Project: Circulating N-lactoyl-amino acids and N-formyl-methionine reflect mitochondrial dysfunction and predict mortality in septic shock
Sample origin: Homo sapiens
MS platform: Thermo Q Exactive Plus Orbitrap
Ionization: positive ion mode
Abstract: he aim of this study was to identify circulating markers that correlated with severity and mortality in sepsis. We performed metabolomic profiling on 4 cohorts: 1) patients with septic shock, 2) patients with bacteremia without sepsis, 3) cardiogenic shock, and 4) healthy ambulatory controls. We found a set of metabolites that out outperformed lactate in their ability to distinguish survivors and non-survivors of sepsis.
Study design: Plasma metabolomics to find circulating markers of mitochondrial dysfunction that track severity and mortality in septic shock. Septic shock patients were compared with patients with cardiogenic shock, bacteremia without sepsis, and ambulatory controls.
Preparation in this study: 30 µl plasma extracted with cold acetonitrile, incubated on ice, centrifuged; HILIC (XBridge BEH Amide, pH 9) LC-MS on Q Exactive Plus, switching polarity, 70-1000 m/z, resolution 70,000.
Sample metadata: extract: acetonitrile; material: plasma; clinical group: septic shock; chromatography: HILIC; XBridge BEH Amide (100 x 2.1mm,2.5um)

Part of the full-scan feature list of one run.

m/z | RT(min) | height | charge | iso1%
118.123 | 8.06 | 3.3e5 | - | -
175.042 | 8.06 | 1.4e5 | - | -
145.108 | 8.06 | 1.4e5 | - | -
157.108 | 8.06 | 1.0e5 | - | -
235.057 | 8.06 | 9.7e4 | - | -
175.092 | 8.06 | 9.0e4 | - | -
127.098 | 8.08 | 1.0e6 | 1 | 6
197.101 | 8.08 | 9.1e5 | 1 | 7
88.076 | 8.08 | 6.4e5 | - | -
213.075 | 8.08 | 1.7e5 | - | -
177.061 | 8.08 | 1.2e5 | - | -
122.081 | 8.10 | 5.3e5 | - | -
99.092 | 8.10 | 3.8e5 | - | -
349.230 | 8.10 | 2.0e5 | 1 | 13
119.090 | 8.10 | 8.5e4 | - | -
158.092 | 8.12 | 5.6e5 | 1 | 8
252.134 | 8.12 | 4.5e5 | 1 | 13
80.049 | 8.12 | 3.9e5 | - | -
85.065 | 8.12 | 2.2e5 | - | -
112.087 | 8.12 | 2.2e5 | - | -
145.108 | 8.12 | 1.4e5 | - | -
155.079 | 8.12 | 1.1e5 | - | -
146.092 | 8.12 | 8.9e4 | - | -
129.102 | 8.14 | 1.3e6 | - | -
127.098 | 8.14 | 1.1e6 | - | -
175.125 | 8.14 | 4.7e5 | - | -
100.076 | 8.14 | 4.4e5 | 1 | 6
148.110 | 8.14 | 3.4e5 | 1 | 6
117.102 | 8.14 | 1.9e5 | - | -
175.131 | 8.14 | 1.3e5 | - | -
157.108 | 8.14 | 1.3e5 | - | -
115.087 | 8.16 | 1.3e6 | 1 | 6
128.071 | 8.16 | 9.8e5 | 1 | 7
175.127 | 8.16 | 6.6e5 | - | -
88.076 | 8.16 | 5.7e5 | - | -
359.164 | 8.16 | 5.5e5 | 1 | 14
207.051 | 8.16 | 3.6e5 | - | -
175.109 | 8.16 | 3.0e5 | 1 | 10
527.251 | 8.16 | 1.9e5 | 1 | 19
98.060 | 8.16 | 1.1e5 | - | -
327.008 | 8.16 | 9.5e4 | - | -
315.200 | 8.16 | 9.4e4 | - | -
477.150 | 8.16 | 8.9e4 | - | -
99.092 | 8.18 | 9.4e5 | 1 | 6
114.066 | 8.18 | 3.0e5 | - | -
98.096 | 8.18 | 1.6e5 | - | -
375.138 | 8.18 | 1.2e5 | 1 | 22
97.076 | 8.18 | 1.1e5 | - | -
479.123 | 8.18 | 9.7e4 | - | -
536.078 | 8.18 | 9.0e4 | - | -
129.102 | 8.20 | 1.1e6 | 1 | 8
85.065 | 8.20 | 2.1e5 | - | -
101.107 | 8.20 | 1.6e5 | - | -
293.218 | 8.20 | 1.4e5 | - | -
179.630 | 8.20 | 1.1e5 | - | -
82.065 | 8.20 | 1.0e5 | - | -
74.023 | 8.20 | 8.9e4 | - | -
185.069 | 8.22 | 4.1e5 | 1 | 7
311.035 | 8.22 | 1.8e5 | - | -
192.080 | 8.22 | 1.6e5 | - | -
190.157 | 8.22 | 1.4e5 | - | -
337.182 | 8.22 | 1.1e5 | - | -
85.076 | 8.22 | 1.1e5 | - | -
485.143 | 8.22 | 8.6e4 | - | -
357.249 | 8.24 | 6.5e5 | 1 | 18
260.197 | 8.24 | 3.8e5 | 1 | 16
147.108 | 8.24 | 3.2e5 | - | -
289.053 | 8.24 | 2.0e5 | - | -
514.096 | 8.24 | 1.4e5 | 1 | 23
112.076 | 8.24 | 1.3e5 | - | -
144.138 | 8.24 | 9.6e4 | - | -
179.128 | 8.26 | 8.7e5 | - | -
144.102 | 8.30 | 2.6e5 | - | -
492.114 | 8.33 | 1.5e5 | - | -
273.080 | 8.33 | 1.4e5 | - | -
231.069 | 8.33 | 9.7e4 | - | -
88.076 | 8.37 | 6.0e5 | - | -
369.249 | 8.39 | 1.1e5 | 1 | 17
185.128 | 8.43 | 1.3e5 | 2 | 21
128.954 | 8.56 | 8.0e5 | - | -
110.071 | 8.58 | 3.1e5 | - | -
144.927 | 8.58 | 2.9e5 | - | -
298.187 | 8.84 | 7.0e5 | 1 | 14
128.954 | 8.84 | 6.4e5 | - | -
325.160 | 8.84 | 8.6e4 | 1 | 14
128.954 | 8.93 | 5.7e5 | - | -
156.077 | 9.10 | 1.2e6 | - | -
147.076 | 9.10 | 1.1e6 | - | -
367.991 | 9.10 | 8.0e5 | - | -
159.149 | 9.10 | 6.2e5 | 1 | 9
128.954 | 9.10 | 6.1e5 | - | -
389.973 | 9.10 | 3.9e5 | - | -
331.054 | 9.10 | 2.6e5 | - | -
344.014 | 9.10 | 1.8e5 | 1 | 10
302.020 | 9.10 | 1.4e5 | 1 | 10
405.947 | 9.10 | 1.2e5 | - | -
443.986 | 9.10 | 8.0e4 | - | -
130.050 | 9.12 | 8.8e5 | - | -
317.084 | 9.12 | 1.3e5 | - | -
324.001 | 9.12 | 8.0e4 | - | -
368.994 | 9.19 | 9.6e4 | - | -
383.965 | 9.27 | 1.2e5 | 1 | 15
206.152 | 9.27 | 1.2e5 | 2 | 25
487.950 | 9.27 | 9.9e4 | - | -
465.968 | 9.29 | 1.1e5 | - | -
128.954 | 9.31 | 6.2e5 | - | -
128.954 | 9.68 | 6.9e5 | - | -
339.038 | 9.70 | 1.2e5 | - | -
180.904 | 10.05 | 9.2e4 | - | -
114.091 | 10.30 | 4.4e5 | - | -
128.954 | 10.43 | 7.4e5 | - | -
114.066 | 10.43 | 2.1e5 | - | -
142.948 | 10.45 | 4.8e5 | - | -
114.066 | 10.56 | 2.1e5 | - | -
142.948 | 10.62 | 4.9e5 | - | -
114.066 | 10.80 | 2.0e5 | - | -
147.113 | 10.82 | 7.1e5 | - | -
104.992 | 10.82 | 1.3e5 | - | -
147.113 | 11.07 | 4.8e5 | - | -
118.086 | 11.09 | 1.1e6 | - | -
142.948 | 11.09 | 5.1e5 | - | -
164.930 | 11.09 | 2.9e5 | - | -
114.066 | 11.09 | 1.9e5 | 1 | 6
84.044 | 11.13 | 3.7e5 | - | -
116.071 | 11.15 | 4.0e5 | - | -
116.071 | 11.35 | 3.9e5 | - | -
114.066 | 11.35 | 1.9e5 | - | -
118.086 | 11.42 | 1.1e6 | - | -
220.925 | 11.42 | 2.3e5 | - | -
84.044 | 11.46 | 4.0e5 | - | -
114.066 | 11.61 | 2.0e5 | - | -
118.086 | 11.90 | 1.1e6 | - | -
142.948 | 11.90 | 4.7e5 | - | -
114.091 | 11.90 | 3.9e5 | - | -
142.948 | 12.03 | 4.5e5 | - | -
118.086 | 12.05 | 1.0e6 | - | -
114.066 | 12.08 | 1.7e5 | - | -
188.176 | 12.12 | 9.5e4 | - | -
114.066 | 12.47 | 1.7e5 | 1 | 6
86.096 | 12.52 | 1.7e5 | - | -
214.032 | 12.72 | 1.0e5 | - | -
203.053 | 13.02 | 9.4e4 | - | -
156.077 | 13.20 | 3.1e5 | - | -
119.086 | 13.20 | 1.7e5 | - | -
215.016 | 13.46 | 3.2e5 | - | -
198.943 | 13.49 | 1.4e5 | - | -
100.039 | 13.49 | 1.0e5 | - | -
347.017 | 13.51 | 1.8e5 | - | -
180.087 | 13.51 | 8.4e4 | - | -
176.961 | 13.59 | 1.5e5 | - | -
124.039 | 13.70 | 1.2e5 | - | -
122.060 | 13.70 | 9.0e4 | - | -
84.044 | 13.86 | 6.3e5 | - | -
136.076 | 13.86 | 8.3e4 | - | -
214.090 | 13.88 | 2.5e5 | 1 | 13
254.975 | 13.88 | 2.1e5 | - | -
263.056 | 13.88 | 1.1e5 | - | -
161.024 | 13.90 | 1.9e5 | - | -
208.991 | 13.92 | 7.7e5 | 1 | 1
155.974 | 13.92 | 1.5e5 | - | -
224.965 | 13.92 | 8.0e4 | - | -
84.044 | 13.95 | 6.1e5 | - | -
104.071 | 13.95 | 2.6e5 | 1 | 5
135.080 | 13.95 | 1.9e5 | - | -
274.932 | 13.95 | 9.5e4 | - | -
88.058 | 14.01 | 1.9e5 | - | -
239.001 | 14.10 | 8.6e5 | - | -
199.009 | 14.10 | 8.4e4 | - | -
313.983 | 14.14 | 1.5e5 | 1 | 16
295.190 | 14.14 | 1.4e5 | - | -
126.055 | 14.14 | 1.1e5 | - | -
118.086 | 14.16 | 1.1e6 | - | -
231.066 | 14.16 | 2.4e5 | 1 | 6
318.939 | 14.16 | 1.6e5 | 1 | 19
189.058 | 14.16 | 1.5e5 | - | -
191.073 | 14.16 | 1.4e5 | 1 | 10
430.162 | 14.16 | 9.3e4 | 1 | 23
89.035 | 14.16 | 8.6e4 | - | -
229.050 | 14.19 | 3.2e5 | 1 | 7
194.118 | 14.19 | 3.1e5 | 1 | 11
134.118 | 14.19 | 1.2e5 | - | -
101.035 | 14.21 | 8.0e4 | - | -
172.133 | 14.25 | 9.4e4 | - | -
217.107 | 14.25 | 8.0e4 | - | -
122.071 | 14.27 | 1.4e5 | - | -
339.264 | 14.27 | 1.1e5 | 1 | 24
276.196 | 14.30 | 8.6e5 | 1 | 18
316.188 | 14.30 | 1.2e5 | - | -
137.071 | 14.30 | 1.0e5 | - | -
329.005 | 14.30 | 1.0e5 | - | -
228.196 | 14.32 | 2.3e5 | 1 | 12
120.056 | 14.32 | 1.9e5 | 1 | 7
327.008 | 14.32 | 9.8e4 | - | -
214.180 | 14.32 | 8.4e4 | - | -
122.081 | 14.34 | 1.1e6 | - | -
149.023 | 14.34 | 4.5e5 | 1 | 8
114.091 | 14.34 | 4.5e5 | - | -
91.054 | 14.34 | 1.9e5 | - | -
114.066 | 14.34 | 1.8e5 | - | -
279.159 | 14.34 | 1.6e5 | 1 | 18
205.086 | 14.34 | 1.3e5 | 1 | 12
332.140 | 14.34 | 1.2e5 | - | -
415.211 | 14.34 | 1.2e5 | 1 | 22
174.078 | 14.34 | 8.1e4 | - | -
432.238 | 14.34 | 8.1e4 | 1 | 25
313.143 | 14.36 | 3.8e5 | 1 | 20
134.071 | 14.36 | 1.0e5 | - | -
262.238 | 14.36 | 9.9e4 | - | -
288.253 | 14.36 | 9.2e4 | - | -
290.269 | 14.38 | 6.9e5 | 1 | 15
256.263 | 14.38 | 8.9e4 | - | -
188.176 | 14.41 | 1.9e5 | - | -
281.048 | 14.41 | 1.5e5 | - | -
128.107 | 14.41 | 8.3e4 | - | -
125.107 | 14.45 | 1.1e5 | - | -
142.123 | 14.47 | 9.3e4 | - | -
122.096 | 14.49 | 6.8e5 | 1 | 8
258.279 | 14.49 | 8.4e4 | 1 | 21
339.038 | 14.56 | 1.2e5 | - | -
317.056 | 14.58 | 3.1e5 | 1 | 12
246.243 | 14.58 | 1.6e5 | 1 | 17
315.068 | 14.58 | 1.1e5 | 1 | 21
304.300 | 14.69 | 1.7e5 | 1 | 22
346.310 | 14.69 | 8.1e4 | 1 | 21
348.326 | 14.71 | 1.1e5 | 1 | 30
230.248 | 14.73 | 3.3e5 | 1 | 14
359.124 | 14.73 | 2.1e5 | 1 | 15
118.086 | 14.76 | 7.0e5 | - | -
202.216 | 14.80 | 1.2e5 | - | -
88.076 | 14.82 | 1.0e6 | - | -
224.095 | 14.84 | 8.6e4 | - | -
88.076 | 14.93 | 1.2e6 | 1 | 5
75.055 | 14.93 | 5.2e5 | 1 | 3
337.142 | 14.93 | 1.7e5 | - | -
191.154 | 14.93 | 1.4e5 | 1 | 15
136.062 | 14.93 | 9.8e4 | - | -
289.071 | 14.93 | 8.4e4 | - | -
386.124 | 14.93 | 8.2e4 | 1 | 18
243.134 | 14.93 | 8.0e4 | - | -
130.159 | 15.02 | 7.6e5 | - | -
177.139 | 15.02 | 1.8e5 | 1 | 12
100.112 | 15.04 | 3.6e5 | - | -
137.107 | 15.04 | 2.2e5 | 1 | 10
120.081 | 15.04 | 2.1e5 | 1 | 10
88.076 | 15.11 | 1.1e6 | - | -
122.081 | 15.11 | 8.2e5 | - | -
74.096 | 15.11 | 3.5e5 | - | -
100.112 | 15.13 | 3.8e5 | - | -
114.091 | 15.22 | 4.9e5 | - | -
118.123 | 15.24 | 4.4e5 | - | -
144.982 | 15.24 | 1.6e5 | - | -
118.123 | 15.35 | 4.4e5 | - | -
374.151 | 15.39 | 1.1e5 | 1 | 24
338.151 | 15.41 | 1.4e6 | 1 | 17
100.112 | 15.41 | 4.3e5 | - | -
758.569 | 15.41 | 1.4e5 | - | -
760.584 | 15.41 | 1.0e5 | 1 | 49
360.133 | 15.41 | 1.0e5 | - | -
104.107 | 15.41 | 8.9e4 | - | -
138.102 | 15.46 | 5.1e5 | - | -
117.066 | 15.46 | 4.3e5 | - | -
90.055 | 15.46 | 4.1e5 | - | -
99.068 | 15.46 | 3.8e5 | - | -
70.065 | 15.46 | 3.0e5 | - | -
124.041 | 15.48 | 8.4e5 | - | -
